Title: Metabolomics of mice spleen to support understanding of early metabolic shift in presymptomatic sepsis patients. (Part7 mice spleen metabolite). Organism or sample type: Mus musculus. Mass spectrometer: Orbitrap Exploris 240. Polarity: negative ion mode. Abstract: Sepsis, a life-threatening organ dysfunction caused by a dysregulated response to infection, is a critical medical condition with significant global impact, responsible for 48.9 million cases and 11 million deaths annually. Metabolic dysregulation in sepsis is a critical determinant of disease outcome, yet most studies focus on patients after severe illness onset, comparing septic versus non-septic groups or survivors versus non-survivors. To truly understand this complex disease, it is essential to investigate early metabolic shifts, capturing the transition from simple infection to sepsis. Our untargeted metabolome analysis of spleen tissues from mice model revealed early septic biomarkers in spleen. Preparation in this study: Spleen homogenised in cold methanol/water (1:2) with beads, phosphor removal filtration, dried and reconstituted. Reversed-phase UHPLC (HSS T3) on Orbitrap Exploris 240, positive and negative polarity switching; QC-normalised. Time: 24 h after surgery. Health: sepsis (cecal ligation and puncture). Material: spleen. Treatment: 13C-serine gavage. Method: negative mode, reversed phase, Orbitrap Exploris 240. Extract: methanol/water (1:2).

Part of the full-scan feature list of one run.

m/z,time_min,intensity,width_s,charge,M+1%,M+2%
130.087,6.00,4.0e5,2,-,-,-
288.157,6.00,1.7e5,3,-,-,-
721.307,6.00,8.8e4,3,-,-,-
505.252,6.00,7.0e4,3,-,-,-
344.031,6.02,2.9e5,3,-,-,-
345.039,6.02,2.4e5,3,-,-,-
210.077,6.02,1.9e5,3,-,-,-
267.096,6.02,1.8e5,3,-,-,-
546.315,6.02,1.5e5,3,-,-,-
338.149,6.02,1.2e5,2,-,-,-
334.003,6.02,1.2e5,3,-,-,-
340.037,6.02,1.2e5,3,-,-,-
299.034,6.02,1.1e5,3,-,-,-
183.114,6.02,1.1e5,3,-,-,-
335.011,6.02,1.0e5,3,-,-,-
363.189,6.02,1.0e5,3,-,-,-
343.995,6.02,1.0e5,47,-,-,-
794.417,6.02,9.4e4,4,1,36,-
413.026,6.02,8.3e4,3,-,-,-
513.220,6.02,7.4e4,5,-,-,-
332.125,6.03,5.4e5,3,-,-,-
875.428,6.03,5.0e5,3,1,44,12
414.186,6.03,4.2e5,3,1,19,-
457.192,6.03,2.9e5,3,-,-,-
291.102,6.03,2.3e5,3,-,-,-
336.170,6.03,1.7e5,3,-,-,-
379.175,6.03,1.4e5,3,-,-,-
406.195,6.03,1.3e5,2,-,-,-
628.829,6.03,1.1e5,3,2,66,-
861.496,6.03,8.9e4,3,2,72,-
651.782,6.03,8.4e4,3,2,79,-
338.167,6.03,6.2e4,3,-,-,-
542.281,6.04,3.4e5,2,1,21,-
474.294,6.04,3.1e5,3,-,-,-
491.284,6.04,2.9e5,3,-,-,-
534.297,6.04,2.7e5,2,-,-,-
240.135,6.04,2.3e5,3,-,-,-
466.262,6.04,2.0e5,2,-,-,-
428.288,6.04,1.9e5,3,-,-,-
308.138,6.04,1.9e5,3,-,-,-
422.118,6.04,8.0e4,4,-,-,-
780.438,6.04,7.6e4,3,-,-,-
386.154,6.04,7.5e4,6,-,-,-
594.760,6.05,5.6e5,3,2,71,-
332.014,6.05,5.4e5,3,1,14,-
520.112,6.05,3.9e5,3,-,-,-
321.985,6.05,3.6e5,3,-,-,-
648.354,6.05,3.3e5,3,2,71,-
319.097,6.05,2.9e5,3,-,-,-
322.993,6.05,2.2e5,3,-,-,-
287.016,6.05,1.6e5,3,-,-,-
357.961,6.05,1.3e5,3,-,-,-
323.982,6.05,1.2e5,3,-,-,-
461.244,6.05,1.2e5,3,-,-,-
318.167,6.05,8.1e4,5,-,-,-
359.958,6.05,7.5e4,3,-,-,-
639.348,6.06,4.8e5,3,1,33,-
527.255,6.06,4.3e5,3,1,29,-
538.119,6.06,3.5e5,3,1,46,-
254.114,6.06,2.6e5,3,-,-,-
269.073,6.06,1.6e5,3,-,-,-
328.019,6.06,1.6e5,3,-,-,-
357.214,6.06,1.4e5,3,-,-,-
574.096,6.06,1.3e5,3,-,-,-
129.056,6.06,1.3e5,4,-,-,-
407.143,6.06,1.0e5,3,-,-,-
296.092,6.06,8.7e4,3,-,-,-
375.969,6.06,8.5e4,3,-,-,-
371.230,6.06,8.5e4,4,-,-,-
277.101,6.06,7.8e4,5,-,-,-
324.990,6.06,7.3e4,3,-,-,-
373.173,6.06,7.3e4,5,-,-,-
434.205,6.06,6.9e4,3,-,-,-
353.029,6.06,6.6e4,3,-,-,-
301.084,6.06,6.4e4,3,-,-,-
365.097,6.07,5.4e5,3,-,-,-
350.021,6.07,4.3e5,3,-,-,-
581.256,6.07,3.2e5,3,1,37,-
348.160,6.07,2.8e5,3,-,-,-
351.029,6.07,2.3e5,3,-,-,-
339.992,6.07,1.7e5,5,-,-,-
521.182,6.07,1.6e5,3,-,-,-
947.520,6.07,1.6e5,3,2,100,-
692.362,6.07,1.5e5,3,2,51,-
344.183,6.07,1.4e5,3,-,-,-
503.239,6.07,1.3e5,3,-,-,-
535.250,6.07,1.3e5,3,-,-,-
581.320,6.07,1.2e5,3,-,-,-
514.213,6.07,1.2e5,3,-,-,-
750.427,6.07,1.2e5,3,1,42,-
341.000,6.07,1.1e5,3,-,-,-
728.374,6.07,7.6e4,3,2,92,-
329.183,6.07,7.4e4,4,-,-,-
462.151,6.07,7.1e4,3,-,-,-
334.144,6.07,6.8e4,3,-,-,-
422.193,6.07,6.1e4,3,-,-,-
392.108,6.08,3.4e5,3,-,-,-
582.316,6.08,2.4e5,3,1,37,-
369.214,6.08,2.2e5,3,1,34,-
378.040,6.08,1.7e5,3,-,-,-
411.225,6.08,1.3e5,4,-,-,-
346.102,6.08,1.0e5,3,-,-,-
800.406,6.08,8.3e4,3,-,-,-
258.146,6.08,8.2e4,2,-,-,-
609.326,6.09,4.2e5,2,-,-,-
564.308,6.09,2.7e5,3,1,30,-
423.037,6.09,2.6e5,3,-,-,-
272.162,6.09,2.4e5,3,-,-,-
316.188,6.09,1.8e5,3,-,-,-
741.358,6.09,1.6e5,3,1,36,-
302.172,6.09,1.5e5,3,-,-,-
445.053,6.09,1.2e5,4,-,-,-
428.252,6.09,1.2e5,3,-,-,-
171.012,6.09,1.2e5,7,-,-,-
318.149,6.09,7.2e4,5,-,-,-
393.199,6.10,5.7e5,3,-,-,-
286.177,6.10,4.0e5,5,1,16,-
475.126,6.10,3.6e5,3,1,21,-
102.949,6.10,3.1e5,54,-,-,-
376.188,6.10,2.9e5,7,-,-,-
430.129,6.10,2.4e5,3,-,-,-
465.097,6.10,2.4e5,3,-,-,-
669.400,6.10,2.2e5,2,1,37,-
389.186,6.10,1.8e5,3,-,-,-
619.368,6.10,1.6e5,3,-,-,-
384.123,6.10,1.5e5,3,-,-,-
530.740,6.10,6.4e4,2,-,-,-
374.078,6.11,4.8e5,3,1,18,-
259.130,6.11,3.7e5,3,-,-,-
357.251,6.11,3.2e5,3,-,-,-
364.049,6.11,2.0e5,3,-,-,-
356.200,6.11,1.6e5,3,-,-,-
329.081,6.11,1.4e5,5,-,-,-
433.210,6.11,1.2e5,3,-,-,-
489.293,6.11,1.2e5,2,-,-,-
558.237,6.11,1.1e5,3,-,-,-
532.336,6.11,9.0e4,3,-,-,-
319.052,6.11,8.7e4,3,-,-,-
590.341,6.11,8.2e4,3,-,-,-
360.177,6.11,7.7e4,9,-,-,-
437.052,6.11,7.3e4,3,-,-,-
354.020,6.11,6.3e4,3,-,-,-
396.021,6.12,3.0e5,2,-,-,-
320.162,6.12,1.9e5,3,-,-,-
521.265,6.12,1.3e5,2,-,-,-
366.015,6.12,1.2e5,3,-,-,-
336.120,6.12,7.2e4,3,-,-,-
624.355,6.12,6.3e4,3,-,-,-
375.121,6.14,5.5e5,3,-,-,-
394.200,6.14,2.1e5,5,-,-,-
764.443,6.14,1.5e5,3,-,-,-
463.260,6.14,1.4e5,5,-,-,-
277.087,6.14,1.3e5,3,-,-,-
583.253,6.14,1.2e5,3,-,-,-
308.126,6.14,1.1e5,3,-,-,-
550.293,6.14,1.1e5,3,-,-,-
355.199,6.14,8.5e4,4,-,-,-
402.056,6.14,7.9e4,3,-,-,-
315.117,6.14,7.8e4,5,-,-,-
536.255,6.14,7.5e4,3,-,-,-
329.115,6.14,7.2e4,2,-,-,-
346.162,6.14,6.6e4,7,-,-,-
405.026,6.15,4.3e5,3,-,-,-
360.029,6.15,3.9e5,3,-,-,-
374.097,6.15,3.8e5,2,-,-,-
629.316,6.15,3.7e5,3,-,-,-
274.120,6.15,3.6e5,3,-,-,-
328.092,6.15,2.8e5,3,-,-,-
245.114,6.15,2.4e5,3,-,-,-
414.186,6.15,2.2e5,3,-,-,-
591.316,6.15,2.1e5,3,-,-,-
401.032,6.15,1.9e5,2,-,-,-
413.168,6.15,1.4e5,3,-,-,-
394.998,6.15,1.4e5,3,-,-,-
431.288,6.15,1.1e5,5,-,-,-
471.208,6.15,6.6e4,3,-,-,-
324.123,6.15,6.4e4,3,-,-,-
350.172,6.16,4.6e5,3,-,-,-
464.165,6.16,4.0e5,3,-,-,-
349.013,6.16,3.6e5,3,-,-,-
386.149,6.16,3.3e5,3,-,-,-
371.230,6.16,3.2e5,2,-,-,-
348.005,6.16,3.1e5,3,-,-,-
372.214,6.16,3.0e5,3,-,-,-
396.178,6.16,2.0e5,3,-,-,-
530.356,6.16,1.9e5,2,-,-,-
385.257,6.16,1.8e5,3,-,-,-
343.149,6.16,1.7e5,5,-,-,-
378.167,6.16,1.6e5,3,-,-,-
407.207,6.16,1.5e5,3,-,-,-
271.070,6.16,1.5e5,3,-,-,-
416.194,6.16,1.3e5,3,-,-,-
485.223,6.16,1.3e5,3,-,-,-
457.304,6.16,1.3e5,3,-,-,-
366.215,6.16,1.3e5,3,-,-,-
518.320,6.16,1.2e5,3,-,-,-
370.084,6.16,1.2e5,3,1,35,34
659.322,6.16,1.1e5,3,-,-,-
488.252,6.16,9.8e4,2,-,-,-
388.146,6.16,9.3e4,3,-,-,-
364.188,6.16,9.2e4,2,-,-,-
297.143,6.16,7.7e4,5,-,-,-
185.166,6.16,6.9e4,3,-,-,-
414.236,6.16,6.7e4,3,-,-,-
338.984,6.16,6.3e4,3,-,-,-
420.218,6.17,4.7e5,2,-,-,-
403.183,6.17,4.6e5,3,-,-,-
526.231,6.17,3.7e5,3,2,52,-
300.204,6.17,3.5e5,3,-,-,-
814.422,6.17,2.1e5,3,-,-,-
451.168,6.17,1.9e5,3,-,-,-
669.337,6.17,1.4e5,3,-,-,-
402.150,6.17,1.4e5,7,-,-,-
324.134,6.17,1.2e5,4,-,-,-
145.051,6.17,9.6e4,5,-,-,-
318.167,6.17,8.3e4,3,-,-,-
142.051,6.18,3.6e5,3,-,-,-
148.044,6.18,3.5e5,3,-,-,-
465.272,6.18,3.2e5,3,-,-,-
495.283,6.18,3.1e5,2,-,-,-
713.375,6.18,1.8e5,3,-,-,-
783.474,6.18,1.8e5,3,-,-,-
573.753,6.18,1.4e5,3,-,-,-
849.448,6.18,1.4e5,2,-,-,-
453.226,6.18,1.2e5,3,-,-,-
356.183,6.18,8.9e4,3,-,-,-
330.983,6.18,6.6e4,3,-,-,-
471.225,6.19,5.6e5,2,-,-,-
590.124,6.19,4.6e5,2,1,33,-
620.135,6.19,3.0e5,3,-,-,-
370.002,6.19,2.9e5,3,-,-,-
335.034,6.19,2.7e5,3,-,-,-
432.153,6.19,1.8e5,3,-,-,-
117.056,6.19,1.7e5,3,-,-,-
889.443,6.19,1.7e5,3,-,-,-
303.096,6.19,1.6e5,3,-,-,-
523.219,6.19,1.6e5,3,-,-,-
376.037,6.19,1.5e5,3,-,-,-
389.984,6.19,1.3e5,3,-,-,-
359.974,6.19,1.3e5,3,-,-,-
325.005,6.19,1.1e5,4,-,-,-
328.117,6.19,1.1e5,3,-,-,-
494.274,6.19,1.1e5,3,-,-,-
747.263,6.19,9.3e4,3,-,-,-
570.142,6.19,9.0e4,3,-,-,-
360.981,6.19,8.6e4,3,-,-,-
372.000,6.19,8.1e4,3,-,-,-
337.035,6.19,8.0e4,3,-,-,-
173.082,6.19,6.4e4,5,-,-,-
596.331,6.19,6.3e4,2,-,-,-
554.147,6.20,4.8e5,3,1,41,-
584.158,6.20,4.7e5,3,-,-,-
399.189,6.20,4.2e5,3,-,-,-
365.044,6.20,3.8e5,3,1,20,27
568.299,6.20,3.6e5,3,-,-,-
354.008,6.20,3.5e5,4,-,-,-
746.421,6.20,2.5e5,3,1,42,-
338.149,6.20,2.4e5,3,-,-,-
416.165,6.20,2.1e5,5,1,30,-
542.284,6.20,1.9e5,3,-,-,-
355.015,6.20,1.8e5,3,-,-,-
333.107,6.20,1.8e5,4,-,-,-
360.042,6.20,1.2e5,3,-,-,-
356.004,6.20,1.1e5,3,1,39,-
340.146,6.20,1.0e5,3,-,-,-
433.032,6.20,9.3e4,3,-,-,-
390.992,6.20,9.0e4,3,-,-,-
636.337,6.20,8.8e4,3,-,-,-
391.981,6.20,8.4e4,3,-,-,-
291.116,6.20,8.4e4,3,-,-,-
348.178,6.20,8.3e4,3,-,-,-
480.964,6.20,8.1e4,3,-,-,-
775.828,6.20,7.7e4,3,-,-,-
430.210,6.20,6.9e4,4,-,-,-
410.042,6.20,6.1e4,3,-,-,-
316.152,6.21,5.3e5,3,1,17,-
508.278,6.21,3.8e5,3,-,-,-
392.183,6.21,3.6e5,5,1,21,-
129.056,6.21,3.2e5,3,-,-,-
436.197,6.21,2.4e5,3,1,15,32
514.214,6.21,2.4e5,3,-,-,-
484.197,6.21,1.6e5,3,-,-,-
308.138,6.21,1.5e5,6,-,-,-
400.220,6.21,1.4e5,3,-,-,-
545.331,6.21,1.3e5,4,-,-,-
601.768,6.21,1.2e5,3,-,-,-
562.214,6.21,1.1e5,3,-,-,-
335.157,6.21,1.1e5,2,-,-,-
464.228,6.21,1.0e5,3,-,-,-
511.216,6.21,9.7e4,3,-,-,-
291.102,6.21,8.2e4,3,-,-,-
747.369,6.22,1.7e5,3,-,-,-
330.167,6.22,1.7e5,3,-,-,-
641.400,6.22,1.1e5,3,-,-,-
362.176,6.22,9.6e4,3,-,-,-
380.146,6.22,9.2e4,3,-,-,-
542.245,6.22,6.2e4,3,-,-,-
790.390,6.23,3.7e5,3,1,39,13
135.902,6.23,3.1e5,6,-,-,-
450.221,6.23,3.1e5,3,-,-,-
331.141,6.23,2.9e5,3,-,-,-
387.225,6.23,2.6e5,3,-,-,-
433.231,6.23,2.1e5,3,-,-,-
302.172,6.23,1.8e5,4,-,-,-
782.400,6.23,1.1e5,3,1,50,-
446.208,6.23,1.0e5,2,-,-,-
373.209,6.23,8.3e4,3,-,-,-
229.874,6.23,8.3e4,6,-,-,-
534.297,6.23,6.9e4,3,-,-,-
436.134,6.23,6.7e4,3,-,-,-
444.197,6.25,3.2e5,3,1,21,-
225.897,6.25,2.9e5,5,-,-,-
366.180,6.25,2.7e5,3,-,-,-
406.050,6.25,2.7e5,3,1,17,-
375.121,6.25,1.6e5,3,-,-,-
322.141,6.25,1.6e5,3,-,-,-
396.022,6.25,1.5e5,3,-,-,-
498.341,6.25,1.3e5,3,-,-,-
376.209,6.25,1.1e5,3,-,-,-
211.918,6.25,1.0e5,6,-,-,-
368.177,6.25,9.7e4,3,-,-,-
125.873,6.25,9.2e4,5,-,-,-
322.118,6.25,8.2e4,3,-,-,-
400.134,6.25,8.0e4,3,-,-,-
326.830,6.25,7.3e4,5,-,-,-
217.866,6.25,7.1e4,5,-,-,-
387.189,6.26,2.2e5,3,-,-,-
341.183,6.26,1.6e5,7,-,-,-
312.193,6.26,1.5e5,3,-,-,-
318.167,6.26,1.0e5,3,-,-,-
275.104,6.26,9.0e4,3,-,-,-
392.031,6.26,8.5e4,3,-,-,-
407.107,6.26,7.7e4,3,-,-,-
132.868,6.26,7.5e4,7,-,-,-
538.300,6.27,4.9e5,3,-,-,-
814.350,6.27,3.4e5,3,1,40,-
805.926,6.27,3.1e5,3,2,85,-
429.236,6.27,8.6e4,3,-,-,-
868.357,6.27,8.4e4,3,-,-,-
672.364,6.28,2.9e5,3,2,73,-
463.220,6.28,1.7e5,4,-,-,-
164.072,6.28,1.7e5,3,-,-,-
323.125,6.28,1.7e5,3,-,-,-
778.361,6.28,1.1e5,3,-,-,-
85.947,6.28,7.4e4,5,-,-,-
344.219,6.29,5.4e5,2,-,-,-
372.214,6.29,4.6e5,2,-,-,-
358.198,6.29,4.2e5,3,-,-,-
311.943,6.29,2.7e5,3,-,-,-
414.186,6.29,2.5e5,3,-,-,-
387.138,6.29,2.2e5,2,-,-,-
820.433,6.29,2.1e5,3,2,108,-
332.165,6.29,1.6e5,3,-,-,-
298.177,6.29,1.5e5,7,-,-,-
605.295,6.29,1.5e5,3,1,32,-
336.170,6.29,1.4e5,3,-,-,-
241.119,6.29,9.1e4,4,-,-,-
314.172,6.29,6.6e4,6,-,-,-
503.309,6.30,4.0e5,2,-,-,-
83.152,6.30,2.9e5,3,-,-,-
775.319,6.30,2.1e5,3,2,65,-
778.927,6.30,1.8e5,3,2,109,-
118.993,6.30,9.6e4,38,-,-,-
450.095,6.30,9.3e4,3,-,-,-
330.167,6.30,7.4e4,2,-,-,-
185.166,6.31,3.8e5,3,1,12,-
370.084,6.31,3.8e5,4,1,21,46
354.021,6.31,3.4e5,5,-,-,-
346.198,6.31,2.5e5,3,-,-,-
357.214,6.31,1.2e5,3,-,-,-
556.299,6.31,1.0e5,3,-,-,-
203.087,6.31,9.6e4,3,-,-,-
344.104,6.31,9.1e4,3,-,-,-
362.054,6.31,8.6e4,4,-,-,-
626.223,6.31,8.4e4,3,-,-,-
517.236,6.31,8.3e4,3,-,-,-
255.152,6.31,7.7e4,3,-,-,-
267.130,6.31,6.6e4,3,-,-,-
230.153,6.32,5.4e5,3,-,-,-
297.143,6.32,5.3e5,3,-,-,-
481.301,6.32,4.6e5,3,-,-,-
512.231,6.32,4.2e5,3,-,-,-
319.052,6.32,3.8e5,4,-,-,-
689.400,6.32,2.9e5,3,1,52,-
356.017,6.32,2.4e5,4,-,-,-
415.220,6.32,2.3e5,3,-,-,-
355.028,6.32,2.2e5,4,-,-,-
265.133,6.32,2.1e5,3,-,-,-
475.011,6.32,2.1e5,3,-,-,-
536.310,6.32,2.0e5,3,-,-,-
358.083,6.32,2.0e5,3,-,-,-
345.125,6.32,1.9e5,4,-,-,-
556.241,6.32,1.9e5,3,-,-,-
365.130,6.32,1.7e5,3,-,-,-
397.068,6.32,1.7e5,3,-,-,-
357.025,6.32,1.6e5,3,-,-,-
306.146,6.32,1.2e5,3,-,-,-
546.212,6.32,1.2e5,3,-,-,-
352.152,6.32,1.2e5,3,-,-,-
321.049,6.32,1.2e5,3,-,-,-
